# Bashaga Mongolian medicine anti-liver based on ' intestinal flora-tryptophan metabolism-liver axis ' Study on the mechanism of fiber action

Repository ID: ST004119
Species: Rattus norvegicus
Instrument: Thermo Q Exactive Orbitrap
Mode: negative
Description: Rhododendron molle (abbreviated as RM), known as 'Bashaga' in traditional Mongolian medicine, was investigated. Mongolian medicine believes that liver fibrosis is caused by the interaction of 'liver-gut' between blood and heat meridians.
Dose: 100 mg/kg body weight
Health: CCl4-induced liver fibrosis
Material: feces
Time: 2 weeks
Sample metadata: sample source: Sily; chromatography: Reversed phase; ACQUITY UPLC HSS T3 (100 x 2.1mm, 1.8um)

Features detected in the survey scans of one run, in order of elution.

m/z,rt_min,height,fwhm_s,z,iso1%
602.2399,11.04,1.7e5,11,-,-
539.3361,11.04,1.7e5,6,-,-
353.9540,11.04,1.6e5,34,-,-
329.0278,11.04,1.3e5,11,-,-
301.0329,11.04,1.3e5,15,-,-
176.8423,11.04,1.2e5,26,-,-
328.0518,11.04,1.2e5,19,-,-
429.1945,11.04,1.2e5,11,-,-
583.3842,11.04,1.1e5,17,-,-
356.0468,11.04,1.1e5,26,-,-
592.4655,11.04,1.0e5,32,-,-
547.0705,11.04,9.0e4,13,-,-
136.0252,11.04,6.7e4,19,-,-
137.9656,11.04,5.2e4,11,-,-
146.9679,11.04,3.4e4,15,-,-
340.8990,11.04,2.6e4,30,-,-
605.4414,11.04,2.5e4,19,-,-
575.2676,11.08,4.3e5,6,1,46
473.3633,11.08,1.7e5,15,-,-
499.3075,11.08,1.2e5,13,1,18
573.2890,11.08,1.1e5,9,-,-
265.9505,11.08,1.1e5,67,-,-
543.3313,11.08,9.0e4,11,-,-
511.3085,11.08,7.2e4,21,-,-
762.5326,11.08,7.2e4,13,-,-
401.9251,11.08,6.5e4,69,-,-
280.9751,11.08,4.6e4,15,-,-
321.2194,11.08,2.9e4,13,-,-
213.9906,11.08,2.7e4,21,-,-
788.9722,11.08,2.6e4,19,-,-
417.3372,11.12,3.4e5,19,-,-
146.9205,11.12,1.7e5,34,-,-
304.9369,11.12,1.5e5,97,-,-
383.3164,11.12,1.0e5,15,-,-
475.3788,11.12,8.8e4,9,-,-
387.9346,11.12,8.1e4,19,-,-
134.8989,11.12,6.1e4,17,-,-
228.9439,11.12,3.7e4,26,-,-
236.9492,11.12,2.5e4,45,-,-
433.3322,11.15,4.0e5,9,-,-
354.3010,11.15,3.1e5,13,-,-
299.2588,11.15,2.5e5,9,-,-
271.9787,11.15,1.7e5,71,-,-
365.2363,11.15,1.6e5,15,-,-
441.2674,11.15,1.0e5,17,-,-
467.3273,11.15,1.0e5,9,-,-
115.9524,11.15,7.4e4,39,-,-
454.2263,11.15,6.5e4,11,-,-
382.1303,11.15,5.2e4,19,-,-
505.3744,11.19,3.0e5,6,-,-
521.2934,11.19,1.2e5,24,1,44
493.2933,11.19,9.4e4,34,-,-
376.8527,11.19,5.1e4,11,-,-
212.9101,11.19,4.4e4,11,-,-
404.9245,11.19,3.5e4,13,-,-
461.3634,11.22,1.2e5,17,1,37
363.9870,11.22,7.4e4,77,-,-
282.9406,11.22,6.8e4,43,-,-
495.3146,11.22,6.1e4,26,-,-
435.9053,11.22,5.4e4,34,-,-
266.9845,11.22,4.8e4,26,-,-
219.8715,11.22,4.8e4,13,-,-
204.9237,11.22,4.7e4,17,-,-
763.5356,11.22,4.0e4,17,-,-
106.0397,11.22,4.0e4,13,-,-
354.9139,11.22,3.4e4,24,-,-
591.4625,11.26,2.1e5,32,-,-
367.9179,11.26,9.8e4,34,-,-
310.8414,11.26,8.1e4,34,-,-
632.5287,11.26,4.6e4,13,-,-
117.0180,11.26,4.3e4,13,-,-
393.8429,11.26,4.2e4,13,-,-
144.9277,11.26,3.2e4,13,-,-
549.3640,11.29,4.5e5,11,-,-
429.1733,11.29,2.2e5,9,-,-
566.3540,11.29,1.7e5,9,-,-
614.5353,11.29,7.3e4,22,-,-
339.9660,11.29,6.9e4,32,-,-
539.3041,11.29,4.8e4,22,-,-
357.8891,11.29,4.2e4,15,-,-
191.1068,11.29,3.6e4,28,-,-
163.0247,11.29,3.6e4,9,-,-
313.2382,11.33,3.3e5,11,-,-
367.2638,11.33,1.1e5,9,-,-
495.2782,11.33,8.8e4,19,-,-
199.9109,11.33,4.9e4,24,-,-
567.4622,11.37,4.3e5,9,-,-
405.1735,11.37,2.7e5,9,-,-
202.9055,11.37,1.0e5,66,-,-
631.5256,11.37,9.4e4,26,-,-
238.8353,11.37,5.1e4,30,-,-
613.4442,11.37,3.2e4,35,-,-
463.3427,11.40,2.7e5,13,1,35
439.3788,11.40,2.3e5,22,1,28
402.3012,11.40,2.0e5,6,-,-
223.8403,11.40,7.6e4,39,-,-
602.2392,11.40,7.1e4,6,-,-
517.2617,11.40,6.4e4,6,-,-
371.9038,11.40,6.1e4,26,-,-
456.8815,11.40,5.6e4,26,-,-
314.8346,11.40,4.9e4,26,-,-
285.8413,11.40,4.1e4,30,-,-
520.8825,11.40,3.8e4,19,-,-
465.3944,11.40,3.8e4,13,-,-
222.8402,11.44,3.4e5,37,-,-
485.3242,11.44,1.1e5,9,-,-
202.8565,11.44,1.0e5,34,-,-
323.8130,11.44,8.8e4,37,-,-
299.9305,11.44,7.7e4,34,-,-
748.9296,11.44,5.5e4,13,-,-
493.7684,11.44,4.3e4,17,-,-
214.9527,11.44,4.3e4,26,-,-
429.8192,11.44,3.5e4,15,-,-
228.8534,11.44,3.2e4,13,-,-
426.8011,11.47,4.5e4,13,-,-
368.3167,11.51,4.6e5,9,-,-
380.3169,11.51,1.4e5,15,-,-
408.7905,11.51,1.0e5,30,-,-
269.2122,11.51,8.6e4,9,-,-
174.0010,11.51,3.9e4,30,-,-
220.8457,11.51,3.8e4,19,-,-
359.1899,11.51,3.3e4,15,-,-
241.8986,11.51,2.9e4,22,-,-
578.7451,11.51,2.9e4,13,-,-
314.8784,11.55,2.2e5,22,-,-
198.8636,11.55,2.1e5,34,-,-
284.8410,11.55,1.8e5,34,-,-
286.8834,11.55,1.3e5,34,-,-
484.8335,11.55,1.2e5,11,-,-
397.8133,11.55,8.3e4,15,-,-
411.8964,11.55,3.5e4,32,-,-
201.8582,11.58,4.3e5,34,-,-
371.8609,11.58,1.8e5,49,-,-
456.8387,11.58,1.8e5,19,-,-
153.8674,11.58,1.5e5,37,-,-
253.7934,11.58,1.1e5,9,-,-
541.8160,11.58,9.5e4,39,-,-
155.8645,11.58,9.2e4,24,-,-
479.2831,11.58,7.5e4,24,-,-
232.8248,11.58,7.1e4,17,-,-
626.7927,11.58,6.4e4,28,-,-
569.8102,11.58,5.3e4,15,-,-
459.8571,11.58,5.1e4,36,-,-
461.3275,11.58,4.9e4,9,-,-
142.0398,11.58,4.4e4,11,-,-
563.7975,11.58,4.1e4,9,-,-
289.9019,11.58,3.8e4,17,-,-
545.2568,11.62,3.2e5,9,-,-
236.8164,11.62,2.8e5,21,-,-
332.9317,11.62,2.8e5,54,-,-
235.8194,11.62,1.9e5,30,-,-
530.3094,11.62,1.6e5,9,-,-
150.8883,11.62,1.6e5,15,-,-
218.8242,11.62,1.2e5,11,-,-
499.3098,11.62,1.2e5,26,-,-
399.1840,11.62,1.1e5,11,-,-
543.3354,11.62,1.0e5,11,-,-
237.8167,11.62,8.9e4,9,-,-
500.3128,11.62,7.9e4,13,-,-
270.9315,11.62,6.6e4,30,-,-
180.8407,11.62,6.1e4,13,-,-
467.3171,11.62,5.5e4,17,-,-
760.5162,11.62,5.4e4,19,-,-
351.9618,11.62,4.5e4,15,-,-
178.8391,11.62,4.5e4,36,-,-
405.1735,11.65,2.1e5,11,1,25
118.8983,11.65,2.0e5,11,-,-
197.8071,11.65,1.4e5,15,-,-
138.8888,11.65,1.3e5,28,-,-
596.2866,11.65,9.9e4,9,-,-
186.9104,11.65,8.9e4,34,-,-
120.8954,11.65,6.0e4,9,-,-
544.8344,11.65,3.6e4,54,-,-
431.1891,11.69,2.4e5,9,1,35
115.9148,11.69,2.4e5,15,-,-
528.2417,11.69,1.6e5,9,-,-
494.2572,11.69,1.3e5,6,-,-
146.9587,11.69,1.3e5,11,-,-
160.9344,11.69,7.9e4,11,-,-
353.0275,11.69,7.1e4,13,-,-
245.0023,11.69,6.9e4,30,-,-
134.9205,11.69,6.7e4,11,-,-
158.9379,11.69,5.9e4,15,-,-
102.9364,11.69,2.8e4,32,-,-
159.0301,11.69,2.3e4,21,-,-
142.9278,11.72,3.0e5,94,-,-
394.3321,11.72,2.9e5,15,-,-
216.8796,11.72,2.6e5,11,-,-
497.2937,11.72,2.3e5,13,1,39
353.1633,11.72,2.3e5,9,-,-
102.9306,11.72,2.2e5,43,-,-
428.3168,11.72,1.8e5,15,-,-
219.9462,11.72,1.3e5,13,-,-
118.9314,11.72,1.1e5,17,-,-
218.8756,11.72,1.0e5,11,-,-
226.9085,11.72,1.0e5,9,-,-
247.9414,11.72,9.9e4,43,-,-
130.9277,11.72,9.0e4,17,-,-
283.9182,11.72,8.4e4,15,-,-
270.7782,11.72,7.0e4,26,-,-
